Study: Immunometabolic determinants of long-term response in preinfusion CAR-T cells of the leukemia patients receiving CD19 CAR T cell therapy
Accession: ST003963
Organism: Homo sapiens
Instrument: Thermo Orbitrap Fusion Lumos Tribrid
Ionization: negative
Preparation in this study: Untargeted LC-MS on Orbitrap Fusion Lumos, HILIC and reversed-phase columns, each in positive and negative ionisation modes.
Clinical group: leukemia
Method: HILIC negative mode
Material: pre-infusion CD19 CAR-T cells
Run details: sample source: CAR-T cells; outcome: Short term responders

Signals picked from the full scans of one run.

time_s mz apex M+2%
771 317.9023 3.0e4 -
773 202.0489 3.1e4 -
777 202.0274 2.6e4 -
778 119.9470 2.1e5 -
778 106.0410 4.8e4 -
779 202.0644 2.0e5 -
780 255.8221 4.1e4 -
781 204.9242 2.6e4 -
781 121.0295 2.6e5 -
781 112.9892 7.8e4 -
781 112.9878 6.4e4 -
781 202.0509 3.9e4 -
783 202.0898 2.4e5 -
783 202.0995 7.0e4 -
784 201.6845 4.6e4 -
785 125.9000 3.2e4 -
786 136.8917 5.3e4 -
788 202.0643 2.5e5 -
788 202.0547 7.8e4 -
788 169.8340 4.0e4 -
788 202.1143 3.2e4 -
788 134.8947 1.6e5 -
791 202.0539 8.0e4 -
791 201.6863 4.8e4 -
793 202.0892 3.0e5 -
793 106.0411 3.3e4 -
793 116.9338 2.7e4 -
794 202.0897 2.7e5 -
794 202.4744 4.8e4 -
794 167.8366 3.4e4 -
795 202.0612 1.2e5 -
795 178.2919 3.0e4 -
796 112.9992 2.6e5 -
797 112.9893 9.2e4 -
798 202.0642 2.4e5 -
799 269.1756 2.5e4 -
799 116.9343 3.4e4 -
799 103.9568 2.7e4 -
800 115.0401 2.0e5 -
802 202.0894 2.6e5 -
802 112.9892 9.2e4 -
803 202.0643 2.6e5 -
804 202.4737 4.5e4 -
804 75.0087 3.0e5 -
806 112.9893 8.4e4 -
807 202.0994 1.0e5 -
807 149.9447 3.2e4 -
808 106.0411 3.4e4 -
810 201.3522 3.3e4 -
810 202.8092 2.9e4 -
811 112.9809 3.1e4 -
812 178.2926 3.6e4 -
813 202.4759 3.9e4 -
813 75.0087 3.1e5 -
814 155.0094 2.7e4 -
815 202.0890 2.6e5 -
815 132.8679 6.3e4 -
815 116.9342 3.4e4 -
815 201.6826 4.8e4 -
816 121.0295 3.0e5 -
817 235.9205 2.6e4 -
818 112.9892 9.4e4 -
818 202.4759 4.3e4 -
819 155.0093 2.7e4 -
819 202.0612 1.7e5 -
820 202.8095 3.1e4 -
820 202.0580 1.2e5 -
821 116.9343 3.4e4 -
821 112.9878 8.9e4 -
821 112.9916 2.6e4 -
825 178.2921 4.6e4 -
827 112.9992 2.5e5 -
827 123.9021 1.1e5 -
827 126.9050 6.7e4 -
827 201.6827 6.4e4 -
827 112.9895 1.0e5 -
828 202.4726 4.4e4 -
830 125.9000 4.8e4 -
831 202.0612 2.0e5 -
831 202.0454 5.1e4 -
831 172.1060 2.8e4 -
831 329.9225 2.6e4 -
831 202.1137 2.8e4 -
832 112.9894 1.1e5 -
833 202.8093 4.2e4 -
835 202.1087 3.1e4 -
835 112.9810 3.8e4 -
836 202.1057 4.1e4 -
836 202.0321 3.4e4 -
837 202.0395 5.0e4 -
837 202.1142 2.7e4 -
837 200.9512 2.6e4 -
837 340.9255 2.6e4 -
838 202.4758 5.5e4 -
838 243.0875 2.7e4 -
839 125.8999 4.7e4 -
840 235.9538 2.8e4 -
840 163.0401 2.7e4 -
842 202.4745 6.4e4 -
842 222.0767 2.6e4 -
842 309.1010 2.6e4 -
843 202.0897 2.9e5 -
843 112.9887 1.1e5 -
843 85.0066 2.9e4 -
843 155.0093 2.9e4 -
843 345.1554 2.7e4 -
844 112.9898 8.7e4 -
844 201.6872 2.9e4 -
844 201.9845 2.7e4 -
844 288.0018 2.6e4 -
844 285.1343 2.5e4 -
845 202.8095 3.5e4 -
847 165.0193 1.9e5 -
847 201.3521 4.4e4 -
847 283.1549 2.9e4 -
848 143.0714 1.5e5 -
848 125.8999 4.7e4 -
848 202.1098 3.6e4 -
848 202.0326 2.6e4 -
849 83.0502 2.6e4 -
849 126.0310 2.6e4 -
849 202.0530 9.0e4 -
849 112.9899 9.0e4 -
852 112.9992 2.5e5 -
852 93.0094 2.3e5 -
852 157.0871 1.1e5 -
853 253.1445 2.7e4 -
854 106.0411 7.3e4 -
854 172.0981 2.7e4 -
855 201.6824 6.7e4 -
855 112.9810 4.5e4 -
856 113.9943 6.4e4 -
856 336.9352 2.9e4 -
856 154.0147 2.9e4 -
856 202.0477 3.8e4 -
857 202.1135 3.0e4 -
857 113.9942 7.9e4 -
857 202.4731 6.1e4 -
859 112.9899 8.3e4 -
860 178.2922 3.9e4 -
860 153.0557 2.6e4 -
861 116.0254 2.3e5 -
861 138.0197 1.3e5 -
862 201.3520 3.7e4 -
862 202.8095 3.6e4 -
862 202.0431 3.6e4 -
863 167.8365 2.8e4 -
864 180.0376 2.6e4 -
864 112.9892 8.8e4 -
865 113.9942 9.7e4 -
865 116.9341 3.5e4 -
865 303.9970 2.7e4 -
865 202.0475 8.3e4 -
866 250.1447 2.6e5 -
866 336.8985 1.2e5 -
866 158.9118 1.1e5 -
866 160.9115 1.0e5 -
867 325.1842 1.7e5 -
868 202.0995 1.1e5 -
868 173.0041 1.0e5 -
868 176.9613 3.0e4 -
868 197.0933 2.6e4 -
869 156.0013 1.0e5 -
869 202.0402 3.9e4 -
869 202.1087 4.0e4 -
869 123.0564 3.0e4 -
869 237.9162 2.7e4 -
870 202.0581 1.5e5 -
870 202.1025 7.1e4 -
870 285.1341 2.6e4 -
870 112.9901 8.0e4 -
870 281.9971 2.6e4 -
871 202.8093 3.6e4 -
871 201.3521 3.4e4 -
871 229.1636 3.0e4 -
872 112.9903 5.6e4 -
872 278.9284 2.7e4 -
873 328.1684 2.6e4 -
874 112.9822 3.7e4 -
874 329.9225 2.6e4 -
874 115.0401 2.3e5 -
874 202.0372 5.0e4 -
874 202.1151 2.8e4 -
874 243.0875 2.8e4 -
874 313.2385 2.7e4 -
877 309.1010 2.9e4 -
877 178.2918 4.5e4 -
878 202.0898 3.0e5 -
878 112.9902 6.2e4 -
878 172.0617 2.6e4 -
879 225.1492 2.7e4 -
879 112.9991 2.6e5 -
879 72.9931 1.3e5 -
879 239.0924 2.6e4 -
880 202.4751 6.4e4 -
880 357.1918 2.7e4 -
880 202.0518 5.7e4 -
881 115.0400 2.4e5 -
881 202.1102 4.1e4 -
881 137.9912 2.6e4 -
